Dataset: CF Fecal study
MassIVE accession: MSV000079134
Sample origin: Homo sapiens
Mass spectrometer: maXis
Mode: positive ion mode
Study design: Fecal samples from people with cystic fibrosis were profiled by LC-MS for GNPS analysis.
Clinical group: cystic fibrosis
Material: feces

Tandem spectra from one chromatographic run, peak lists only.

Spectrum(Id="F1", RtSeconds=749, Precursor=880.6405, mz_array=[99.0522,131.0811,133.0968,144.0885,145.0624,146.1048,149.1079,155.1109,163.1246,166.1035,175.1115,177.1271,188.1183,199.1409,221.1570,233.1205,247.1169,249.1338,293.1634,513.4370,514.4404,557.4696,558.4713,559.4778,877.6628,878.1656,878.6660,880.6442], intensity_array=[309,282,2876,413,332,323,1638,711,306,626,377,2182,333,694,676,271,275,868,1008,1872,596,2384,1073,272,9999,9530,5805,1859])

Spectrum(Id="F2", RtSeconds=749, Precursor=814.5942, mz_array=[99.0539,124.0919,133.0975,144.0883,145.0619,146.1049,149.1084,155.1111,163.1238,166.1027,177.1270,188.1177,199.1405,221.1572,247.1174,249.1333,265.1854,293.1622,513.4362,514.4409,557.4681,558.4684,803.1027,803.5978,811.6184,812.1202,812.6212,814.5972], intensity_array=[233,307,1736,420,260,335,1649,746,233,304,1787,272,431,534,232,933,284,1034,1194,411,1472,806,416,365,9828,9999,5449,2934])

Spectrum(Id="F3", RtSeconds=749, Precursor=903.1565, mz_array=[133.0969,144.0902,149.1086,150.1127,155.1119,166.1024,175.1128,177.1271,178.1311,188.1162,199.1384,221.1564,249.1347,265.1856,293.1633,513.4381,514.4421,515.4386,557.4672,558.4711,838.5900,839.0927,891.6548,899.6773,900.1788,900.6818,901.1804,903.1556], intensity_array=[3383,420,2568,395,1002,871,579,3706,440,489,766,1222,741,399,1269,2328,900,585,2866,1416,615,465,535,6703,9999,7231,3110,951])

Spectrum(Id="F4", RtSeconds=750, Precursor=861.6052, mz_array=[99.0530,133.0963,144.0892,149.1091,150.1120,166.1034,177.1270,188.1185,210.1353,221.1570,232.1485,249.1324,254.1620,265.1854,293.1633,294.1669,513.4381,514.4418,557.4646,558.4724,856.6541,857.1508,857.6556,858.1285,858.6268,859.1296,859.6310,861.6038], intensity_array=[315,1282,1457,1366,265,1243,778,1090,500,267,309,748,295,296,1120,359,1152,744,1544,896,302,1926,954,7328,9999,4746,2285,1950])

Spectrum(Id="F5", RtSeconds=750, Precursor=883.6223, mz_array=[133.0952,144.0876,145.0629,149.1079,150.1110,166.1030,177.1260,188.1189,210.1319,221.1598,249.1336,293.1628,294.1651,513.4376,514.4408,557.4657,558.4688,559.4720,816.5704,817.0696,878.6670,879.1707,879.6663,880.1433,880.6435,881.1426,881.6420,883.6260], intensity_array=[2097,2815,502,1993,565,2005,2302,1535,764,521,1260,1210,606,1305,1048,1743,1490,547,1147,723,657,2717,2381,6083,9999,6152,3127,3679])

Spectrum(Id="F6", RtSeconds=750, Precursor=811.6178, mz_array=[99.0526,124.0913,131.0814,133.0976,144.0879,146.1053,149.1089,150.1112,155.1119,166.1033,175.1116,177.1273,188.1182,199.1418,221.1572,247.1163,249.1337,265.1862,293.1639,294.1658,309.2186,513.4371,514.4413,557.4673,558.4698,803.1010,803.6031,811.6194], intensity_array=[397,337,309,3149,439,418,3012,326,852,307,463,2697,298,546,1086,364,1343,311,1719,327,310,1813,543,2746,870,537,444,9999])

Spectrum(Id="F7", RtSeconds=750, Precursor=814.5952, mz_array=[99.0521,133.0974,144.0879,145.0618,146.1050,149.1085,155.1114,166.1036,175.1117,177.1273,199.1408,221.1569,247.1180,249.1324,265.1869,279.1447,293.1631,513.4365,514.4395,557.4667,558.4694,803.1043,803.6019,804.1075,811.6192,812.1208,812.6224,814.5961], intensity_array=[308,2849,526,276,268,2274,580,461,267,2051,377,820,269,1280,271,318,1101,1461,678,2225,832,642,506,323,9384,9999,7699,3232])

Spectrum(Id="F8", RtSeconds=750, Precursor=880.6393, mz_array=[113.0684,124.0886,133.0966,134.0999,144.0882,145.0619,146.1045,149.1078,155.1103,166.1040,177.1266,188.1190,199.1416,221.1557,233.1210,249.1319,265.1894,293.1630,309.2188,513.4370,514.4423,557.4658,558.4686,559.4746,877.6625,878.1613,878.6666,880.6408], intensity_array=[318,392,3032,317,559,413,340,1913,568,696,2680,489,619,1423,385,999,583,937,341,1609,846,2495,1205,380,9999,7758,6508,2793])

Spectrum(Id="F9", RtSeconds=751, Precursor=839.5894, mz_array=[99.0533,133.0963,144.0885,149.1086,150.1102,163.1273,166.1040,177.1275,188.1179,199.1125,210.1329,221.1564,247.1131,249.1336,293.1614,513.4367,514.4394,557.4638,558.4689,559.4738,827.5909,835.1345,835.6348,836.1105,836.6116,837.1127,837.6129,839.5905], intensity_array=[311,1112,1456,1070,295,362,1534,746,645,260,561,347,265,602,854,1092,554,1215,844,263,299,1440,912,6801,9999,5195,1899,2191])

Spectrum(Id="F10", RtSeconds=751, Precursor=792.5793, mz_array=[131.0807,133.0969,144.0884,149.1088,155.1117,163.1246,166.1026,175.1110,177.1269,199.1418,221.1563,247.1172,249.1332,293.1618,294.1665,309.2158,513.4376,514.4374,557.4665,558.4711,565.8798,781.0837,781.5881,782.0863,789.6008,790.1038,790.6039,792.5788], intensity_array=[405,1687,456,1704,343,295,460,249,1597,289,529,278,858,1169,311,262,1000,509,1617,566,266,579,563,253,7460,9999,5629,2157])

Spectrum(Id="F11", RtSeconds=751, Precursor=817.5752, mz_array=[99.0527,133.0965,144.0876,149.1084,150.1109,163.1269,166.1037,177.1275,188.1183,210.1346,221.1561,247.1179,249.1323,293.1631,513.4369,514.4388,557.4664,558.4684,559.4770,806.0796,806.5834,813.1174,813.6212,814.0970,814.5969,815.0977,815.5971,817.5744], intensity_array=[272,1057,1468,1205,267,224,1245,937,580,359,262,425,943,949,794,343,1101,591,225,239,240,573,1086,8344,9999,6274,2993,2639])

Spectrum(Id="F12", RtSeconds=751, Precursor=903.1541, mz_array=[99.0528,117.1014,124.0865,133.0968,144.0886,149.1079,155.1121,175.1118,177.1258,188.1165,196.1190,199.1411,219.1397,221.1566,249.1323,265.1805,293.1650,513.4390,514.4414,557.4661,558.4698,838.5866,839.5964,899.6740,900.1768,900.6796,901.1769,903.1523], intensity_array=[615,542,571,3166,1396,1950,679,1031,2746,726,518,612,545,1520,1244,641,1098,2286,846,3042,1189,852,705,5849,9999,6083,2859,1145])
